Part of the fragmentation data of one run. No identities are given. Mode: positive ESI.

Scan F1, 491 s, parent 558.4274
558.4245 194
541.3903 217
291.2174 123
233.1746 274
177.1119 135
175.1324 591
133.0854 214
117.0909 999
89.0598 210
59.0490 665

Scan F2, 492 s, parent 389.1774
355.2627 999
249.0530 738
151.0757 457
144.0807 318
123.1172 273
119.0842 223
105.0688 460
99.0806 250
81.0698 430
67.0540 318

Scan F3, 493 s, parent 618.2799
600.2570 413
246.0392 409
211.1454 981
163.1125 501
151.0754 744
135.0808 565
133.0856 999
123.0806 422
89.0593 765
45.0331 272

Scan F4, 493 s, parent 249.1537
201.1435 92
133.0634 93
130.0656 251
126.0274 141
125.0235 999
109.1005 205
105.0695 141
91.0534 157
81.0695 98
79.0541 97

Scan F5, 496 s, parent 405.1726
277.0878 256
263.0697 405
249.0533 999
151.0748 420
139.1115 656
121.1016 527
105.0708 345
95.0849 247
93.0696 418
83.0852 289

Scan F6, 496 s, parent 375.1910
356.2661 119
355.2620 335
271.1239 98
239.1783 43
145.1006 38
144.0806 69
106.0732 69
105.0699 999
103.0536 47
79.0543 43

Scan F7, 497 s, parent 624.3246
589.2967 201
588.2977 529
230.0448 790
191.1065 193
179.1061 223
151.0755 999
123.0805 500
111.0804 608
109.0648 279
95.0854 349

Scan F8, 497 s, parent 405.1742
263.0671 388
249.0521 999
151.0746 459
139.1117 461
125.0957 224
121.1008 411
119.0846 245
107.0860 238
105.0693 281
83.0854 236

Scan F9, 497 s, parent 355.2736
180.1021 110
168.1009 324
155.0889 111
154.0869 999
147.1171 84
126.0920 121
108.0817 96
107.0858 195
105.0695 86
93.0686 98

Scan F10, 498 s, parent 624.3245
589.3019 288
588.2968 662
230.0440 919
179.1066 231
151.0751 999
123.0803 413
111.0807 655
109.1013 271
109.0646 283
95.0852 302

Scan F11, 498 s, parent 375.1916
355.2650 44
271.1248 97
249.0494 34
144.0809 47
106.0726 88
105.0696 999
103.0535 54
79.0541 43

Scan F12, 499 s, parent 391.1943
264.0716 152
263.0679 999
165.0900 669
123.0796 148
119.0846 320
105.0702 104
105.0335 208
95.0854 144
93.0696 252
91.0542 156

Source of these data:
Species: Salinispora arenicola
Instrument: QToF Bruker Impact 2
Preparation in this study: Solid A1 agar culture 14 days at 28 C, biomass extracted 2 h with ethyl acetate, evaporated; analysed by LC-HRMS/MS on a Bruker Impact II QToF.
Study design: Salinispora arenicola SH-78 from a marine sponge was grown with the OSMAC approach, varying culture time, medium and solid or liquid support.
Medium: A1 solid agar medium
Strain: SH-78
Extract: ethyl acetate
Setting: solid culture
Material: culture extract
Time: 14 days
Study: Salinispora Arenicola Culture Solide 14 jours Acetate
Repository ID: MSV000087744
